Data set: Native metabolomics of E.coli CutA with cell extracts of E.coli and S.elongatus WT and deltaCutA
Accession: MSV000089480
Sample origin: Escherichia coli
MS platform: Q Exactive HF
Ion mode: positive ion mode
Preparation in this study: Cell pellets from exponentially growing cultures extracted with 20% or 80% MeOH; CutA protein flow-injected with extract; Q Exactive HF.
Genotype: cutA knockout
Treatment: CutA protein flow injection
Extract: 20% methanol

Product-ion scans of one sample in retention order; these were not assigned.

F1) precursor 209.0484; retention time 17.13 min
88.9405 16
125.0828 100
167.0935 22
209.0486 57

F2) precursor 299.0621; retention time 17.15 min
220.2619 70
227.9055 15
268.9977 31
285.0281 100
299.0618 60

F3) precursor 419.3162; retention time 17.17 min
51.9198 6
57.0707 56
71.0863 100
85.1020 52
99.9145 5
149.0237 92
225.0468 11
267.2582 6
391.0056 6

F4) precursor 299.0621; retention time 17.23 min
73.0473 20
91.0577 23
93.0552 12
219.1911 61
225.0430 15
268.9973 34
285.0291 100
299.0620 41

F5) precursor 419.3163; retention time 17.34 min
57.0707 43
71.0863 94
85.1019 52
149.0235 100

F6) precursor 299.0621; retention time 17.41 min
78.8789 10
91.0580 19
268.9982 36
283.0497 17
285.0287 100
299.0616 45

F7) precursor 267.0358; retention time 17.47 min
52.0697 7
73.0475 76
91.0579 100
94.0177 7
127.8525 7
225.0412 23
227.0213 10
229.0013 27
252.9836 20
265.0200 12
267.0318 12

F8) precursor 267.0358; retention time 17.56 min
73.0475 76
78.0960 8
91.0580 100
93.8636 9
114.0738 13
147.9142 8
225.0452 14
227.0219 15
229.0015 34
233.9896 8
252.9841 24
265.0191 18
267.0321 10

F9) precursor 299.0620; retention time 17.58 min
73.0477 18
88.1011 14
91.0578 23
191.7704 11
268.9954 24
285.0293 100
299.0616 34

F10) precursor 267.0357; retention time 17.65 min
73.0474 62
75.0572 7
91.0580 100
220.8960 22
220.9217 15
227.0219 14
229.0012 23
247.0115 11
251.0056 10
252.9842 18
265.0221 12
267.0354 19

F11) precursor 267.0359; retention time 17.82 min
58.9081 6
61.9912 5
73.0476 53
91.0580 100
108.8421 6
220.9056 24
223.0266 7
227.0202 7
229.0008 23
252.9830 21
265.0202 9
267.0322 13

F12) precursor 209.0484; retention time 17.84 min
88.9713 17
91.0578 22
125.0826 100
202.1274 15
209.0479 58

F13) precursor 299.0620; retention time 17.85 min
73.0473 14
75.0445 11
91.0580 17
109.9972 10
126.9480 10
220.2591 52
227.0388 12
268.9962 38
285.0281 100
299.0622 39

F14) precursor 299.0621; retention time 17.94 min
91.0577 28
220.2672 55
254.9962 13
268.9975 60
283.0529 17
285.0288 100
287.9048 12
299.0610 32

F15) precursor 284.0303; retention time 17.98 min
52.0315 10
73.0476 15
91.0581 19
93.0550 17
221.9844 23
268.9772 13
269.9779 100
270.0012 42

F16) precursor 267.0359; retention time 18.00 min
73.0476 55
74.9785 7
91.0580 100
104.0564 6
106.8915 6
198.1537 7
214.9034 6
225.0466 14
227.0231 11
229.0023 27
252.9839 21
265.0217 9
267.0331 13
